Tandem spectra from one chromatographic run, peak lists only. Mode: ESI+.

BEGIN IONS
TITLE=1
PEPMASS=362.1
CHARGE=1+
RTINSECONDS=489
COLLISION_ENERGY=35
182.9 100
344.8 61
248.9 58
164.9 40
308.9 39
180.0 29
290.9 26
200.0 18
326.9 11
344.2 10
END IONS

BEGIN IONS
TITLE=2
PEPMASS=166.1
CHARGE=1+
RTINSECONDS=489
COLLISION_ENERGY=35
119.9 100
165.9 30
148.9 5
END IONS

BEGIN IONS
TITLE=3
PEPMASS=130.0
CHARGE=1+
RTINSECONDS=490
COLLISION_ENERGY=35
129.8 100
83.8 33
END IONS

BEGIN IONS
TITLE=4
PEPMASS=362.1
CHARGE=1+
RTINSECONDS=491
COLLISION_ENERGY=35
182.9 100
344.9 71
248.9 63
308.9 40
164.9 40
180.0 37
291.0 31
200.0 19
344.1 12
326.8 10
END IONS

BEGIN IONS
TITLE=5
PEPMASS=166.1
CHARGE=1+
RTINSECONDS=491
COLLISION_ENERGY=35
119.9 100
165.9 33
149.0 4
148.1 3
END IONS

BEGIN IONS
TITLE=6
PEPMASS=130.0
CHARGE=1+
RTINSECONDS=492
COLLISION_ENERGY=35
129.8 100
83.8 33
END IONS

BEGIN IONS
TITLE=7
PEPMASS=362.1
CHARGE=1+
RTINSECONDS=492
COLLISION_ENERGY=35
182.8 100
344.8 82
249.0 68
309.0 42
165.0 38
179.9 36
291.0 29
199.9 19
326.8 11
308.4 8
END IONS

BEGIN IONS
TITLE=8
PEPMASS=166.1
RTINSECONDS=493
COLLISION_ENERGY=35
119.9 100
165.9 31
148.9 4
END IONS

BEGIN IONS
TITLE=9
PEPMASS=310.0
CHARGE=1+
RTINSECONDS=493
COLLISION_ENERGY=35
281.9 100
309.9 83
267.8 42
245.9 31
293.1 15
244.0 13
292.0 10
203.9 9
239.1 5
245.1 5
END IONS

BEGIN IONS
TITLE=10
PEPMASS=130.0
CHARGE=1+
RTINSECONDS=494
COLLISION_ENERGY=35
129.9 100
83.8 34
END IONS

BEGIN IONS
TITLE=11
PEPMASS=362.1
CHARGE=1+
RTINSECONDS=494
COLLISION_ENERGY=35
182.9 100
344.8 73
248.9 62
309.0 39
164.9 38
179.9 34
291.0 29
199.9 19
344.1 12
326.9 9
END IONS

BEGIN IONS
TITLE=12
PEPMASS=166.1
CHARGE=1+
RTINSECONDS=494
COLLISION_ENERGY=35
119.9 100
165.9 32
149.0 5
END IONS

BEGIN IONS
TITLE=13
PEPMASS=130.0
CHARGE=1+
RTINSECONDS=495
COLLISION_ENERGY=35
129.9 100
83.8 33
101.8 1
END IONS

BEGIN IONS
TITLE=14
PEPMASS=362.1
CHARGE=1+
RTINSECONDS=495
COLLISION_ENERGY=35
182.9 100
344.8 71
249.0 66
308.8 45
165.0 35
180.0 34
291.0 30
200.0 20
344.2 13
326.9 12
END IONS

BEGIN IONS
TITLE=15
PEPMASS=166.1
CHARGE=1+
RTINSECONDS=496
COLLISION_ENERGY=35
119.9 100
165.9 29
149.0 4
END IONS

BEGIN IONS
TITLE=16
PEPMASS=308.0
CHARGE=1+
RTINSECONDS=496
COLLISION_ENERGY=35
308.0 100
279.9 79
243.9 55
265.9 39
290.0 17
244.9 16
201.8 12
208.9 6
179.0 5
207.9 4
END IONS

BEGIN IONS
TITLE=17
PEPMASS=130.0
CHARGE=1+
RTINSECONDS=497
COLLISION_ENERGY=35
129.8 100
83.8 32
END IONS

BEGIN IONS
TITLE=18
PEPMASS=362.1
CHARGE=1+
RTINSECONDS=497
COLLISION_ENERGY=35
182.9 100
248.9 66
345.0 58
308.9 42
180.0 37
165.0 34
291.0 30
344.4 21
200.1 19
326.9 13
END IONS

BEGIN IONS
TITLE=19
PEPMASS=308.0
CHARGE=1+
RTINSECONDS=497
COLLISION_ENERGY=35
307.9 100
279.9 96
243.9 60
265.9 44
244.9 20
290.1 18
202.0 15
262.1 5
179.0 5
209.0 4
END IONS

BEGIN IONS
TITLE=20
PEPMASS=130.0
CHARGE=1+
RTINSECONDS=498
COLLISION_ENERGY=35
129.8 100
83.8 32
END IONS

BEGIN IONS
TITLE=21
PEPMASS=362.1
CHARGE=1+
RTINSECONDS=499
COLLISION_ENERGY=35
182.9 100
249.0 68
344.8 68
308.9 49
179.9 37
164.9 37
291.0 32
199.9 19
344.2 15
327.1 10
END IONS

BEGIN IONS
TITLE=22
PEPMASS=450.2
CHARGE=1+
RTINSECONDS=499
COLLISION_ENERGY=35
270.8 100
325.0 71
252.9 40
324.4 19
270.1 16
217.0 11
235.1 11
252.3 11
162.9 7
160.9 7
END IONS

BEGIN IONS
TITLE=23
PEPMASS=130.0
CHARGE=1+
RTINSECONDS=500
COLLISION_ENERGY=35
129.9 100
83.8 33
END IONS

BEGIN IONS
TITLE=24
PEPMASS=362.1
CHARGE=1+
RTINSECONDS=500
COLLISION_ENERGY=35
183.0 100
344.8 76
248.9 62
308.9 45
180.0 36
164.9 36
291.0 32
199.9 22
327.0 12
344.1 10
END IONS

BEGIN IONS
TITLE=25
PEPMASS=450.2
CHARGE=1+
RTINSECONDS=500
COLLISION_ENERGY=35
270.8 100
324.9 95
252.8 45
270.2 14
235.0 13
217.0 12
160.9 7
163.0 6
145.0 5
288.9 5
END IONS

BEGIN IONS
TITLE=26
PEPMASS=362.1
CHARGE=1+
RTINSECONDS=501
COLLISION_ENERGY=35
182.9 100
345.0 62
248.9 62
308.9 41
180.0 35
164.9 34
291.0 32
344.3 19
199.9 17
326.8 11
END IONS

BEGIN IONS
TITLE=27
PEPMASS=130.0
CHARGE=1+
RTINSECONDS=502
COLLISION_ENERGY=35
129.9 100
83.8 33
END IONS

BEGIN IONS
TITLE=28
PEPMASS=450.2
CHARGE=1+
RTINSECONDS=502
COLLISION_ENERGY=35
270.8 100
325.0 72
252.9 42
324.4 12
235.1 11
217.0 11
162.9 6
160.9 6
288.9 4
145.0 3
END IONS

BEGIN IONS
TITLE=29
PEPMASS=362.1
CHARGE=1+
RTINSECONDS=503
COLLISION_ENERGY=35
183.0 100
344.8 87
248.9 63
308.8 44
165.0 40
180.0 37
291.0 30
200.0 16
327.0 8
273.1 7
END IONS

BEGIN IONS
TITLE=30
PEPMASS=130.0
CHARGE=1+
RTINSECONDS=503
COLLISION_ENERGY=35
129.8 100
83.8 33
101.9 1
END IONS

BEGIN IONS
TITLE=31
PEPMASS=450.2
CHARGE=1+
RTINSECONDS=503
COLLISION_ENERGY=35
270.7 100
324.9 87
253.1 31
235.0 13
252.4 12
217.1 10
162.8 7
160.8 7
288.9 4
144.9 3
END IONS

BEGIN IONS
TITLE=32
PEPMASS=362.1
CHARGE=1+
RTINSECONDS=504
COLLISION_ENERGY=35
182.9 100
249.0 64
345.0 58
308.9 45
180.0 36
165.0 35
291.0 28
344.4 25
200.0 22
326.9 12
END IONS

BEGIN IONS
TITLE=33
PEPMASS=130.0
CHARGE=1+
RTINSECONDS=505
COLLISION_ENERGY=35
129.8 100
83.8 33
END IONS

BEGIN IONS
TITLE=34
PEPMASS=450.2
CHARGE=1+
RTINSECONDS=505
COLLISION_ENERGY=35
270.8 100
324.9 97
253.0 40
270.2 16
235.0 13
217.0 12
163.0 7
161.0 7
252.4 6
288.8 5
END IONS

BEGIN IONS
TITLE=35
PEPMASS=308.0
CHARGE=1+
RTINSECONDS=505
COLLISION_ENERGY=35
307.9 100
279.9 93
244.0 48
245.0 41
265.9 35
299.1 20
289.9 19
201.9 19
178.9 8
227.1 6
END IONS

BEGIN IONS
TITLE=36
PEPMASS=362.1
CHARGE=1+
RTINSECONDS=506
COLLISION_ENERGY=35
182.9 100
344.8 88
248.9 65
180.0 40
308.9 40
165.0 38
291.0 31
200.0 21
326.9 12
273.0 8
END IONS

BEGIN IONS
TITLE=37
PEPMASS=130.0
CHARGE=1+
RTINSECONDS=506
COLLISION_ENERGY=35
129.9 100
83.9 33
101.9 1
END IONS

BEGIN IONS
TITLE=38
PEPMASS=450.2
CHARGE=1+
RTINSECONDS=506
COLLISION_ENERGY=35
270.7 100
325.0 72
253.0 34
324.4 11
235.0 10
216.9 10
252.4 8
160.8 7
162.9 6
288.9 4
END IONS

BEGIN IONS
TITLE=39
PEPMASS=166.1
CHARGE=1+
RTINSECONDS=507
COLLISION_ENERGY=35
119.9 100
165.9 30
148.9 5
END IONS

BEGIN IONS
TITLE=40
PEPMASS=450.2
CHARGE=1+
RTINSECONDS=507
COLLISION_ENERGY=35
270.7 100
324.8 82
252.9 37
235.0 10
216.9 9
162.9 6
252.1 5
160.9 5
144.9 4
END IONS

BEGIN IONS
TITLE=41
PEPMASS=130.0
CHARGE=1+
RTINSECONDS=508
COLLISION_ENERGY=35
129.9 100
83.8 33
END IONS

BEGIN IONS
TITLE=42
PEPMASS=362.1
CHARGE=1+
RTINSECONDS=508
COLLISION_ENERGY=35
182.8 100
344.8 75
248.9 66
308.8 45
180.0 41
165.0 38
290.9 30
199.9 18
326.9 12
344.1 11
END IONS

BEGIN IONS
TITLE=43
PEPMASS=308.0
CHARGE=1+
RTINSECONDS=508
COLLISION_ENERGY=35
308.0 100
280.0 99
243.9 63
265.9 40
244.9 37
299.3 28
289.9 19
202.0 13
178.9 6
207.9 5
END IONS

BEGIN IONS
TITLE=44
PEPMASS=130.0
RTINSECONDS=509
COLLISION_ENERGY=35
129.8 100
83.8 33
END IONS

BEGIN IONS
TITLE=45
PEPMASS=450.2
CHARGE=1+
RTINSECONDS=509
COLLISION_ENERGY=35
270.8 100
324.8 98
253.0 41
270.2 16
235.0 15
217.0 12
252.3 7
160.9 7
163.0 7
289.0 4
END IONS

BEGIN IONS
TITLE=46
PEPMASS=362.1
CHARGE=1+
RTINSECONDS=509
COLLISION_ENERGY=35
182.9 100
344.8 91
248.9 73
309.0 42
164.9 41
179.9 40
290.9 33
200.0 21
326.9 11
224.9 8
END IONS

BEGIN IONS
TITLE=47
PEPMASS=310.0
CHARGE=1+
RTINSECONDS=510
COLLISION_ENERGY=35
281.9 100
309.9 96
267.8 38
245.9 34
244.0 17
292.1 13
203.9 10
113.8 6
247.1 5
202.0 4
END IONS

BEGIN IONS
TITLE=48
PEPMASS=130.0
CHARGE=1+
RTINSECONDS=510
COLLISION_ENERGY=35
129.9 100
83.8 32
END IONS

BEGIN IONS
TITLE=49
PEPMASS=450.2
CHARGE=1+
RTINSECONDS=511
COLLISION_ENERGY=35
270.8 100
324.9 81
252.9 32
235.0 10
217.0 9
163.0 6
160.8 6
252.3 5
144.9 4
288.9 3
END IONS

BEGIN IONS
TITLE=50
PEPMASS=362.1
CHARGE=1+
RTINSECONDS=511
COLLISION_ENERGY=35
182.9 100
344.8 95
249.0 67
308.8 46
165.0 40
180.0 37
291.1 31
199.9 22
326.9 13
273.0 9
END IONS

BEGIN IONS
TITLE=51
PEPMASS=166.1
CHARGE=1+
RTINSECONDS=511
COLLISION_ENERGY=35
119.9 100
165.9 32
148.9 5
END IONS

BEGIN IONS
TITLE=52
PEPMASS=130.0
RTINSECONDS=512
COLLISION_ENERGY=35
129.9 100
83.8 33
END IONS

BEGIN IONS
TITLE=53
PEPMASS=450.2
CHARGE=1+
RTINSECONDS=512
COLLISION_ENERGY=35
270.8 100
324.9 77
253.0 32
235.1 12
216.9 10
252.3 10
160.9 6
162.8 5
289.0 4
432.4 4
END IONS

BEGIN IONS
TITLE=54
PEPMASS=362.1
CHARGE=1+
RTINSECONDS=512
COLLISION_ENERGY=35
182.9 100
344.9 70
248.9 65
164.9 40
180.0 38
309.0 38
291.0 30
199.9 20
344.2 19
326.8 14
END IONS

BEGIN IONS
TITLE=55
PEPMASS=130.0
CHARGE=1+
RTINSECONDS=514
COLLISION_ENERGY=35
129.8 100
83.8 34
END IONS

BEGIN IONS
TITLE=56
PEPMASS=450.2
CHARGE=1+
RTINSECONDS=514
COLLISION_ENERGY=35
270.8 100
324.8 86
253.0 38
235.0 12
217.1 11
163.0 7
160.9 6
145.0 4
252.3 4
432.2 3
END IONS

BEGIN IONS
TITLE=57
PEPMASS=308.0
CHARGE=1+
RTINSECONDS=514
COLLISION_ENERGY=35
279.9 100
308.0 99
243.9 62
265.9 33
290.0 23
244.9 18
201.9 14
299.1 12
178.9 10
290.9 4
END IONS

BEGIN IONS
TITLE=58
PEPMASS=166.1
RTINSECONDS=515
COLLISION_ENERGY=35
119.9 100
165.9 33
149.0 5
END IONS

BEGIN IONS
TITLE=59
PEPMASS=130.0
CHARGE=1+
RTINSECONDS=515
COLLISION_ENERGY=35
129.8 100
83.8 36
END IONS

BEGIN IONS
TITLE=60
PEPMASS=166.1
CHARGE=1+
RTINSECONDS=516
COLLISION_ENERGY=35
119.9 100
165.9 33
148.9 5
END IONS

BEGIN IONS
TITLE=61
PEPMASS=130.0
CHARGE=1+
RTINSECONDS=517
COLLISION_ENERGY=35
129.9 100
83.8 35
101.8 1
END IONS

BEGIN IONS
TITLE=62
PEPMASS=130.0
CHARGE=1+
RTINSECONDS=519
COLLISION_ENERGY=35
129.9 100
83.8 33
END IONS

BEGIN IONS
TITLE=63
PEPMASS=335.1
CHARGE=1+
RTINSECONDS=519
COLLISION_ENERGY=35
159.0 100
214.9 53
201.0 39
317.0 32
299.0 26
187.0 12
243.0 11
197.0 10
233.1 9
169.0 6
END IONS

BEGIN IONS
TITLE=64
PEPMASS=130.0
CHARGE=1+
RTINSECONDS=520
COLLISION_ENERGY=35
129.9 100
83.8 34
END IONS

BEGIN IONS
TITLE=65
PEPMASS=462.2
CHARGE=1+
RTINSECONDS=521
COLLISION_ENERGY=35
426.8 100
265.0 46
444.7 30
426.0 9
425.3 5
END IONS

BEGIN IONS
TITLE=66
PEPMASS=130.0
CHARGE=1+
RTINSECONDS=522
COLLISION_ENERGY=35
129.8 100
83.8 33
101.8 1
END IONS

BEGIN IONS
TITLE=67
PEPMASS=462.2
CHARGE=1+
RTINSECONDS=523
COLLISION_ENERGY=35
426.7 100
265.0 41
444.6 26
425.7 8
END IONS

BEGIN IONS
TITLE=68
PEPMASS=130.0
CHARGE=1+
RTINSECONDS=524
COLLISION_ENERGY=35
129.8 100
83.8 34
END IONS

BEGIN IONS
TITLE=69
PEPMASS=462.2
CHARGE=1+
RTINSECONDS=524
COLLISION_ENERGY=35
426.8 100
265.1 49
426.1 26
444.3 22
445.0 9
END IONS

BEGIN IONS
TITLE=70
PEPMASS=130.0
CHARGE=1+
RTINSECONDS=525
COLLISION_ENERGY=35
129.8 100
83.8 33
END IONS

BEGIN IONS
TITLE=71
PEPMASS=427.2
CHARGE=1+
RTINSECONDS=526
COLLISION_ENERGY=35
265.0 100
247.0 5
409.0 5
380.9 3
END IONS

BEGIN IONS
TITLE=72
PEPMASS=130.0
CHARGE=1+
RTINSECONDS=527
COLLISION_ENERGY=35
129.9 100
83.8 33
END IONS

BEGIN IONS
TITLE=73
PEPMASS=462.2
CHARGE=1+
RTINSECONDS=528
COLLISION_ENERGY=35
426.8 100
265.0 45
444.7 29
425.7 12
443.9 3
END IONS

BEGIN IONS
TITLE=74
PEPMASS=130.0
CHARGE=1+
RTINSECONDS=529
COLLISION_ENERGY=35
129.8 100
83.9 32
END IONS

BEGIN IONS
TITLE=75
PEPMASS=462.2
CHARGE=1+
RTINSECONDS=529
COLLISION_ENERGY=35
426.9 100
265.0 62
426.2 39
444.8 30
444.1 10
425.4 5
399.0 4
416.9 3
END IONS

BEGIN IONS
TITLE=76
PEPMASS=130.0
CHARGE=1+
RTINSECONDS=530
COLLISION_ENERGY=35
129.8 100
83.8 33
101.9 1
END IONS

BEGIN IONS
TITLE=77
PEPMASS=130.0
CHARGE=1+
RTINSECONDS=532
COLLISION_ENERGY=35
129.9 100
83.8 33
END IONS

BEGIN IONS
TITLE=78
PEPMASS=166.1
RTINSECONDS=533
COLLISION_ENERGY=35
119.9 100
165.9 33
148.9 5
147.9 3
END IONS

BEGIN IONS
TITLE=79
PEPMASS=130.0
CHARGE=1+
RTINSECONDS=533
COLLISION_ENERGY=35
129.8 100
83.8 32
END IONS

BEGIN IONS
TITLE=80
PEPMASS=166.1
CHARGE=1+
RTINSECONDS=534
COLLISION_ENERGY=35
119.9 100
165.9 34
148.9 5
147.8 3
END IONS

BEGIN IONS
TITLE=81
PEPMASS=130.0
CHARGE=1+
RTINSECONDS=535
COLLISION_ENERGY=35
129.8 100
83.8 34
END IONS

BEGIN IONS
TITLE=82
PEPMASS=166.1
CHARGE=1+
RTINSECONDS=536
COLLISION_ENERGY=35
119.9 100
165.9 34
149.0 5
END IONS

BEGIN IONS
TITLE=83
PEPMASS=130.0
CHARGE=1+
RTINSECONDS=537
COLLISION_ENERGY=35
129.8 100
83.8 33
END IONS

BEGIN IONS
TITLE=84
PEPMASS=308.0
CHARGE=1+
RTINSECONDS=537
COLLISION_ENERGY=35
307.9 100
279.9 93
243.9 52
265.8 43
290.0 24
244.9 18
201.8 16
179.0 6
291.0 5
262.9 4
END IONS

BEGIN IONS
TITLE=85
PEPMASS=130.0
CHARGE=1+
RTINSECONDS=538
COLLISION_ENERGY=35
129.8 100
83.8 33
END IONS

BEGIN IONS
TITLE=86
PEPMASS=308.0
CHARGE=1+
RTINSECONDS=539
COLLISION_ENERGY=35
307.9 100
279.9 99
243.9 54
265.8 39
290.0 19
244.9 15
201.9 12
208.1 4
178.8 4
263.0 4
END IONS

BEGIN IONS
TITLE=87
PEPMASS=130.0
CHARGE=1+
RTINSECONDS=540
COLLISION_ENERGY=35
129.8 100
83.8 34
END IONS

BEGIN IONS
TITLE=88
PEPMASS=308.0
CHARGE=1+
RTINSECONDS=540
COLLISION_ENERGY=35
308.0 100
279.9 97
243.9 50
265.9 37
290.0 19
202.0 15
244.9 13
179.0 6
208.1 4
209.0 4
END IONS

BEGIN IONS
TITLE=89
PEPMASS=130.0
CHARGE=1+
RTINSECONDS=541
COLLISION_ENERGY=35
129.8 100
83.8 31
END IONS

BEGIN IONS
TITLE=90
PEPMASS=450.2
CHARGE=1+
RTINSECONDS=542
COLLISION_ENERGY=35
325.0 100
270.8 49
252.9 20
324.4 16
235.1 5
162.9 5
217.0 4
288.9 3
END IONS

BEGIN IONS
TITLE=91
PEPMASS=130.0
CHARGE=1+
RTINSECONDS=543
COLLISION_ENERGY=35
129.9 100
83.8 33
102.0 1
END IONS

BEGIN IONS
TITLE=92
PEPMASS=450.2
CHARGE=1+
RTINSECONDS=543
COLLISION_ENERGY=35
324.9 100
271.0 38
253.0 15
324.3 13
270.4 11
163.0 6
235.0 5
217.0 4
289.0 4
161.0 3
END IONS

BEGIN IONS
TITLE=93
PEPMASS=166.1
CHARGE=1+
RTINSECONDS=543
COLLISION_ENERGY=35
119.9 100
165.9 33
148.9 4
END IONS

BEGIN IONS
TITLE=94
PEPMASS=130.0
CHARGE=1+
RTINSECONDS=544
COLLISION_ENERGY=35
129.9 100
83.9 35
END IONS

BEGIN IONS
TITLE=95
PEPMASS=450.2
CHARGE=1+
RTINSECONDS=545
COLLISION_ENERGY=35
324.8 100
270.9 36
253.0 16
270.3 5
235.0 5
162.9 3
217.0 3
END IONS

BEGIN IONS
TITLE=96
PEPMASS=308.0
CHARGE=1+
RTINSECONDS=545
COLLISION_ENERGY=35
307.9 100
279.9 93
244.0 56
265.9 45
290.0 17
201.8 16
291.0 10
245.0 9
208.1 6
209.1 4
END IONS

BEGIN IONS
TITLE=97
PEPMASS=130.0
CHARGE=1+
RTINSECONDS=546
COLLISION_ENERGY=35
129.8 100
83.8 31
END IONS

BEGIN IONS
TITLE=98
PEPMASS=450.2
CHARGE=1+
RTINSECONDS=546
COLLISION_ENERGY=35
324.9 100
270.8 44
252.9 16
162.9 4
235.0 4
217.1 4
END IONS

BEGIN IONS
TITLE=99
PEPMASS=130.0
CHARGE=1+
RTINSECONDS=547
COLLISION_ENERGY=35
129.8 100
83.8 35
END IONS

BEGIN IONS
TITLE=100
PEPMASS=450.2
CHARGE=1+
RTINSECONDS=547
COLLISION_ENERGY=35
324.9 100
270.9 38
253.1 12
270.3 6
252.5 4
217.0 4
162.9 4
235.2 3
END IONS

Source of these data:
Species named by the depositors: Solanum lycopersicum
Acquired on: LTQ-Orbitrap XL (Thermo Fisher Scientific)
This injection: organism: Solanum lycopersicum; isolate: KTP001; dev stage: stage 4 fruit
Dataset: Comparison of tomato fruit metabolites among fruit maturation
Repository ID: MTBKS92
